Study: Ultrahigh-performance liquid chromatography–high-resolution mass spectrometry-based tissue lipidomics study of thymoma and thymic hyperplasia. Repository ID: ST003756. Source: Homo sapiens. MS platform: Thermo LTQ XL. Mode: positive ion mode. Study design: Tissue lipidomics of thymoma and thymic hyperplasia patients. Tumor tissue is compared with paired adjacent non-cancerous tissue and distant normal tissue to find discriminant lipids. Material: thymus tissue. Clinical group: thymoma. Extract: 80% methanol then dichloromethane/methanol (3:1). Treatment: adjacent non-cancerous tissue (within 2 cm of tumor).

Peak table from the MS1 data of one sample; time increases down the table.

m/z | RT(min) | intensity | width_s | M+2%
228.232 | 0.90 | 7.3e3 | 6 | -
390.276 | 0.90 | 6.9e3 | 7 | -
306.264 | 0.90 | 6.6e3 | 7 | -
295.275 | 0.90 | 5.4e3 | 6 | -
278.248 | 0.92 | 6.6e4 | 7 | -
614.482 | 0.92 | 2.8e4 | 7 | -
593.596 | 0.92 | 2.1e4 | 6 | -
666.549 | 0.92 | 2.1e4 | 7 | -
658.509 | 0.92 | 1.8e4 | 7 | -
622.523 | 0.92 | 1.4e4 | 8 | -
530.322 | 0.92 | 1.2e4 | 6 | -
764.526 | 0.92 | 6.9e3 | 7 | -
636.385 | 0.92 | 6.0e3 | 8 | -
720.500 | 0.92 | 5.6e3 | 4 | -
875.574 | 0.92 | 5.3e3 | 9 | -
570.456 | 0.93 | 4.2e4 | 6 | -
116.143 | 0.93 | 2.8e4 | 22 | -
310.347 | 0.93 | 9.0e3 | 6 | -
443.351 | 0.93 | 7.0e3 | 10 | -
350.378 | 0.93 | 6.1e3 | 7 | -
632.559 | 0.93 | 6.0e3 | 5 | -
110.060 | 0.93 | 5.7e3 | 13 | -
526.430 | 0.95 | 6.1e4 | 6 | -
534.450 | 0.95 | 5.7e4 | 7 | -
254.248 | 0.95 | 5.4e4 | 6 | -
480.307 | 0.95 | 4.4e4 | 6 | -
508.434 | 0.95 | 2.1e4 | 5 | -
328.357 | 0.95 | 2.1e4 | 8 | -
374.303 | 0.95 | 2.0e4 | 8 | -
364.342 | 0.95 | 1.9e4 | 5 | -
578.496 | 0.95 | 1.3e4 | 5 | -
454.291 | 0.95 | 1.2e4 | 6 | -
534.471 | 0.95 | 8.8e3 | 6 | -
403.126 | 0.95 | 7.7e3 | 6 | -
412.383 | 0.95 | 5.4e3 | 8 | -
275.258 | 0.96 | 4.7e4 | 5 | -
485.359 | 0.96 | 4.0e4 | 5 | -
446.419 | 0.96 | 2.1e4 | 7 | -
245.733 | 0.96 | 1.7e4 | 4 | -
319.284 | 0.96 | 1.5e4 | 6 | -
521.539 | 0.96 | 1.0e4 | 7 | -
370.404 | 0.96 | 1.0e4 | 6 | -
436.341 | 0.96 | 1.0e4 | 8 | -
299.306 | 0.96 | 9.6e3 | 8 | -
501.332 | 0.96 | 9.2e3 | 5 | -
639.637 | 0.96 | 7.4e3 | 7 | -
325.366 | 0.96 | 5.9e3 | 11 | -
312.363 | 0.98 | 6.0e4 | 7 | -
445.366 | 0.98 | 2.6e4 | 7 | -
427.356 | 0.98 | 2.3e4 | 6 | 24
328.321 | 0.98 | 1.7e4 | 7 | -
242.248 | 0.98 | 8.7e3 | 8 | -
620.390 | 0.98 | 6.2e3 | 8 | -
636.421 | 0.98 | 5.8e3 | 9 | -
716.551 | 0.98 | 5.3e3 | 9 | -
384.338 | 0.99 | 2.0e4 | 12 | -
384.360 | 0.99 | 1.9e4 | 15 | -
325.321 | 0.99 | 9.9e3 | 8 | -
461.361 | 0.99 | 7.8e3 | 11 | -
134.986 | 0.99 | 5.7e3 | 14 | -
470.340 | 0.99 | 5.6e3 | 8 | -
302.246 | 1.01 | 3.9e4 | 6 | -
617.596 | 1.01 | 3.3e4 | 9 | -
650.438 | 1.01 | 2.1e4 | 7 | -
351.323 | 1.01 | 1.6e4 | 7 | -
364.216 | 1.01 | 1.6e4 | 9 | -
318.219 | 1.01 | 1.2e4 | 8 | -
456.289 | 1.01 | 1.2e4 | 7 | -
263.237 | 1.01 | 1.1e4 | 7 | -
601.333 | 1.01 | 9.0e3 | 5 | -
618.360 | 1.01 | 7.0e3 | 6 | -
384.373 | 1.01 | 5.3e3 | 18 | -
554.175 | 1.03 | 6.8e4 | 6 | 21
314.342 | 1.03 | 4.0e4 | 6 | -
270.280 | 1.03 | 2.7e4 | 3 | -
438.297 | 1.03 | 2.7e4 | 6 | -
306.300 | 1.03 | 2.0e4 | 9 | -
408.292 | 1.03 | 1.6e4 | 7 | -
672.523 | 1.03 | 1.1e4 | 6 | -
333.300 | 1.03 | 1.0e4 | 5 | -
628.497 | 1.03 | 8.9e3 | 12 | -
258.222 | 1.03 | 8.9e3 | 6 | -
370.367 | 1.03 | 7.8e3 | 5 | -
442.346 | 1.03 | 7.4e3 | 7 | -
676.452 | 1.03 | 7.4e3 | 9 | -
289.274 | 1.03 | 7.3e3 | 10 | -
480.343 | 1.03 | 6.8e3 | 8 | -
530.211 | 1.03 | 6.3e3 | 7 | -
733.515 | 1.03 | 6.0e3 | 6 | -
464.312 | 1.03 | 5.7e3 | 13 | -
482.359 | 1.03 | 5.4e3 | 7 | -
348.238 | 1.03 | 5.3e3 | 6 | -
324.362 | 1.04 | 2.9e4 | 11 | -
584.472 | 1.04 | 1.3e4 | 7 | -
689.490 | 1.04 | 9.5e3 | 5 | -
526.312 | 1.04 | 7.6e3 | 16 | -
530.404 | 1.04 | 7.0e3 | 8 | -
388.393 | 1.04 | 6.0e3 | 26 | -
755.529 | 1.04 | 6.0e3 | 4 | -
678.790 | 1.04 | 5.7e3 | 5 | -
